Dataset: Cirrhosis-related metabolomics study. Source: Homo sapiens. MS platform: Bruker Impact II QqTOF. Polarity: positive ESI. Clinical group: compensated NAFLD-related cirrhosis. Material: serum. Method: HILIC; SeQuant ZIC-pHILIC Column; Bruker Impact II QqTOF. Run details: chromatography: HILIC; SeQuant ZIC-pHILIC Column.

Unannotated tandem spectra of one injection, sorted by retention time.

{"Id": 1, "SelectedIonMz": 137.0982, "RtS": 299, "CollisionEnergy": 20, "mz_array": [92.049], "intensity_array": [100]}

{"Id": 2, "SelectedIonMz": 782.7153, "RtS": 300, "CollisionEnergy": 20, "mz_array": [87.080, 89.059, 101.060, 103.075, 133.087, 147.103, 184.073, 191.126], "intensity_array": [20, 100, 22, 31, 46, 41, 82, 22]}

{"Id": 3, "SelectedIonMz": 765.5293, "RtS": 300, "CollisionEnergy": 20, "mz_array": [89.060, 103.075, 133.087, 147.101, 177.113, 191.128], "intensity_array": [100, 42, 39, 28, 27, 17]}

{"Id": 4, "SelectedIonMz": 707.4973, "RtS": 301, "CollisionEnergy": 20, "mz_array": [89.059, 101.059, 103.076, 133.086, 147.101], "intensity_array": [100, 45, 53, 84, 39]}

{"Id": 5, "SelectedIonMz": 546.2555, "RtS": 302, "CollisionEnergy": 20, "mz_array": [104.107, 184.073, 197.081, 335.184, 414.300, 415.310, 432.312, 433.313, 544.340], "intensity_array": [58, 70, 24, 9, 44, 10, 20, 8, 100]}

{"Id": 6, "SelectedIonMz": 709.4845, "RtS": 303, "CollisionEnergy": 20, "mz_array": [87.045, 89.060, 103.076, 133.087, 147.102, 177.113, 191.126], "intensity_array": [30, 100, 48, 96, 55, 41, 48]}

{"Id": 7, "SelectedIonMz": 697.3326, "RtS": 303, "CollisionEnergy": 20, "mz_array": [89.059, 103.075, 133.086, 147.103], "intensity_array": [100, 49, 72, 48]}

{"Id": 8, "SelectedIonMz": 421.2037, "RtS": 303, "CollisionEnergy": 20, "mz_array": [151.076, 171.139, 351.171, 385.185], "intensity_array": [39, 40, 100, 61]}

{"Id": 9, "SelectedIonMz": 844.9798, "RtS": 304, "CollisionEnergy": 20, "mz_array": [89.060, 103.075, 117.092, 133.087, 147.104, 177.111, 191.127], "intensity_array": [100, 72, 63, 91, 58, 45, 48]}

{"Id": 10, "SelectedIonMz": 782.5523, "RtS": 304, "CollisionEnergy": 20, "mz_array": [85.064, 89.060, 101.060, 101.096, 103.075, 133.086, 147.102, 159.136, 177.112, 184.073, 191.127, 205.143, 414.300], "intensity_array": [20, 89, 32, 24, 20, 72, 19, 20, 21, 100, 23, 20, 24]}

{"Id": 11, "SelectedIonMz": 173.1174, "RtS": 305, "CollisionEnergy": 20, "mz_array": [95.086], "intensity_array": [100]}

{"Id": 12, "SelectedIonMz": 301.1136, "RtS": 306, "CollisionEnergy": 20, "mz_array": [113.060, 255.112], "intensity_array": [61, 100]}

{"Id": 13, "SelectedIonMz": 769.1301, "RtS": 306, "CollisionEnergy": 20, "mz_array": [89.060, 101.096, 103.076, 115.112, 133.087, 147.102, 159.139, 191.127, 205.144], "intensity_array": [100, 24, 33, 21, 75, 34, 18, 29, 20]}

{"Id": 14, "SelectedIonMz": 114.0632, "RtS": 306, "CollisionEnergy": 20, "mz_array": [70.065], "intensity_array": [100]}

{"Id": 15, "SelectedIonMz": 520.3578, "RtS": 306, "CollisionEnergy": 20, "mz_array": [86.096, 104.107, 184.073, 185.078, 502.329, 518.326], "intensity_array": [4, 79, 100, 6, 4, 3]}

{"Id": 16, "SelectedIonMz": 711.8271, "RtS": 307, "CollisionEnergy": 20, "mz_array": [89.060, 103.075, 133.086, 147.102, 191.126], "intensity_array": [100, 45, 50, 45, 23]}

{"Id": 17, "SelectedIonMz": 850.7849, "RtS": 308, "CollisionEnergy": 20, "mz_array": [87.043, 89.060, 103.075, 133.087, 147.103, 191.130, 235.154, 575.502], "intensity_array": [38, 100, 64, 100, 41, 32, 33, 51]}

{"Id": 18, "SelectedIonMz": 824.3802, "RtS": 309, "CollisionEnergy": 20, "mz_array": [73.064, 89.060, 103.075, 133.086, 145.122, 147.102, 177.113, 191.129], "intensity_array": [27, 100, 44, 69, 30, 38, 35, 34]}

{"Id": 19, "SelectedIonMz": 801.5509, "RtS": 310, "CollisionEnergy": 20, "mz_array": [87.081, 89.060, 101.059, 101.096, 103.075, 133.086, 145.122, 147.103, 159.138, 177.112, 191.129], "intensity_array": [22, 100, 30, 21, 47, 73, 21, 43, 23, 31, 24]}

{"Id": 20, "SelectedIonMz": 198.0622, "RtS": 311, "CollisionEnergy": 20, "mz_array": [95.085, 180.049], "intensity_array": [97, 100]}

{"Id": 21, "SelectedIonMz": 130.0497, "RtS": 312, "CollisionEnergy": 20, "mz_array": [86.097], "intensity_array": [100]}

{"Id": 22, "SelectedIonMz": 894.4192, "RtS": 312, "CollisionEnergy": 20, "mz_array": [89.060, 103.075, 133.088, 191.128], "intensity_array": [92, 87, 100, 58]}

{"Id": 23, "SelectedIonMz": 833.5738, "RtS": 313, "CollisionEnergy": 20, "mz_array": [89.060, 101.096, 103.076, 133.086, 147.102, 177.114, 191.128, 205.145], "intensity_array": [100, 25, 48, 58, 38, 25, 24, 24]}

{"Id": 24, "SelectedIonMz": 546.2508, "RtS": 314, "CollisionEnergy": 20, "mz_array": [104.107, 184.073, 197.081, 198.085, 335.183, 336.185, 353.192, 414.299, 544.342], "intensity_array": [37, 63, 100, 13, 34, 7, 10, 9, 80]}

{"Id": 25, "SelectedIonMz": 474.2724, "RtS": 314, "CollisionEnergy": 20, "mz_array": [121.102, 149.132, 263.199, 264.203], "intensity_array": [25, 35, 100, 29]}

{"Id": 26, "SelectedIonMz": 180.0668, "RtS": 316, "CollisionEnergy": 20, "mz_array": [105.034], "intensity_array": [100]}

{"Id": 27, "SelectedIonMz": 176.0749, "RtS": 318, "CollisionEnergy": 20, "mz_array": [87.026], "intensity_array": [100]}

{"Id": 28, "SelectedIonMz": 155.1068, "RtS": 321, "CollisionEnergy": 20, "mz_array": [108.045, 109.077, 136.040, 153.067], "intensity_array": [39, 52, 61, 100]}

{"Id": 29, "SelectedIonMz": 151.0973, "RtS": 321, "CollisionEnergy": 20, "mz_array": [86.060, 92.049, 108.044, 136.040, 136.076], "intensity_array": [39, 33, 32, 100, 38]}

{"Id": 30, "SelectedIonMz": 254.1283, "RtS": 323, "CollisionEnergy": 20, "mz_array": [83.086, 84.045, 107.049, 111.080, 130.051, 145.102, 147.077, 163.076, 191.107, 219.101], "intensity_array": [14, 20, 10, 11, 47, 48, 12, 45, 100, 65]}

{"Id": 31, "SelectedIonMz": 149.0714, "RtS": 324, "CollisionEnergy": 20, "mz_array": [86.060, 136.075], "intensity_array": [62, 100]}

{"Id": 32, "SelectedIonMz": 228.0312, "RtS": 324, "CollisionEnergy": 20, "mz_array": [67.054, 81.070, 95.085, 109.101, 122.062, 150.056], "intensity_array": [61, 66, 100, 45, 48, 59]}

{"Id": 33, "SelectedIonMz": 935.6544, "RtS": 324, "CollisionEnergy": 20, "mz_array": [89.060, 103.075, 133.086, 147.101, 450.320], "intensity_array": [100, 87, 60, 81, 75]}

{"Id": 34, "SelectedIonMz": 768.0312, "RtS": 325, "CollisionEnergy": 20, "mz_array": [73.065, 87.080, 89.060, 101.059, 101.097, 103.075, 115.113, 117.092, 129.092, 131.107, 133.086, 145.122, 147.102, 159.138, 161.117, 177.113, 184.074, 191.127, 205.144, 766.031, 768.035], "intensity_array": [15, 28, 100, 24, 15, 51, 13, 17, 13, 14, 77, 17, 40, 15, 11, 31, 12, 30, 14, 10, 11]}

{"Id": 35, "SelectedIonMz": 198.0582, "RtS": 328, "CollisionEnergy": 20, "mz_array": [103.039, 180.049, 198.060], "intensity_array": [97, 100, 69]}

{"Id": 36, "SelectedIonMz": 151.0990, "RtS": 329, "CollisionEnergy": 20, "mz_array": [92.049, 110.059, 136.041, 136.076], "intensity_array": [43, 33, 45, 100]}

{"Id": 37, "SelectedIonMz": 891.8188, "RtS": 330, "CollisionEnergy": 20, "mz_array": [87.080, 89.059, 101.059, 103.075, 129.092, 131.107, 133.086, 147.102, 159.139, 177.112, 191.128], "intensity_array": [32, 100, 32, 72, 28, 32, 89, 50, 33, 28, 41]}

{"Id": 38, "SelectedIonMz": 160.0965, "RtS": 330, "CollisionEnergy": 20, "mz_array": [98.096, 160.097], "intensity_array": [100, 87]}

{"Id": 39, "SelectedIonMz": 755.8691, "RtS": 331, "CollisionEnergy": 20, "mz_array": [87.081, 89.060, 101.060, 101.096, 103.076, 117.091, 129.092, 131.109, 133.087, 147.102, 159.139, 161.116, 177.112, 184.074, 185.076, 191.128, 753.854], "intensity_array": [4, 20, 4, 4, 11, 4, 3, 4, 21, 11, 3, 3, 5, 100, 5, 7, 3]}

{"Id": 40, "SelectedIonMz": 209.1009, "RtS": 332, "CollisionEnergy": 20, "mz_array": [103.038], "intensity_array": [100]}

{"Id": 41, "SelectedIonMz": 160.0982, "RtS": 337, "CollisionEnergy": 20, "mz_array": [98.096, 160.098], "intensity_array": [100, 56]}

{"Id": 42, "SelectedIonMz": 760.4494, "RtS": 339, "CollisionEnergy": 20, "mz_array": [89.060, 103.075, 133.087, 147.102, 177.113, 184.074, 185.076, 494.324, 496.340, 497.343, 498.347, 758.569], "intensity_array": [10, 7, 6, 5, 3, 60, 4, 4, 100, 25, 4, 64]}

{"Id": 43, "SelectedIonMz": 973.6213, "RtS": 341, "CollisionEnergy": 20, "mz_array": [494.325, 496.340, 497.343, 498.348, 520.340, 522.355, 973.628], "intensity_array": [5, 100, 25, 4, 10, 4, 7]}

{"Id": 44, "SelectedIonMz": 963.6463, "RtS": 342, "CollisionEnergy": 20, "mz_array": [468.312, 496.339, 497.344, 963.637], "intensity_array": [19, 81, 29, 100]}

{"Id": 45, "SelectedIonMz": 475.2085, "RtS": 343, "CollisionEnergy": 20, "mz_array": [95.085, 173.021, 216.063, 263.233, 306.279, 335.257, 337.273, 338.275, 355.164, 417.242, 460.284, 461.282], "intensity_array": [4, 4, 6, 4, 8, 8, 100, 11, 5, 4, 19, 4]}

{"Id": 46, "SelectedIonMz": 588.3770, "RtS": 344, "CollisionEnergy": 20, "mz_array": [357.278, 358.281, 375.286, 551.328, 569.330, 586.360, 588.373], "intensity_array": [100, 34, 20, 13, 14, 35, 66]}

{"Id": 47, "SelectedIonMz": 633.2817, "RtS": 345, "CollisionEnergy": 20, "mz_array": [520.344], "intensity_array": [100]}

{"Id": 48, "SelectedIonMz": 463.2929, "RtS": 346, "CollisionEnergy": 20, "mz_array": [184.073, 463.293], "intensity_array": [62, 100]}

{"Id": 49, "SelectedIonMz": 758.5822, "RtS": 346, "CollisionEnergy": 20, "mz_array": [87.044, 89.059, 103.075, 133.087, 147.106, 177.113, 184.073, 185.078, 496.339, 497.343, 756.553], "intensity_array": [3, 9, 5, 7, 4, 3, 100, 7, 17, 4, 7]}

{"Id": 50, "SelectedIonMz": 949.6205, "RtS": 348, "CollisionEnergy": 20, "mz_array": [468.311, 496.341, 497.345], "intensity_array": [8, 100, 29]}

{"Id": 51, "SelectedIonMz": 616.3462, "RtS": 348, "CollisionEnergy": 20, "mz_array": [616.367], "intensity_array": [100]}
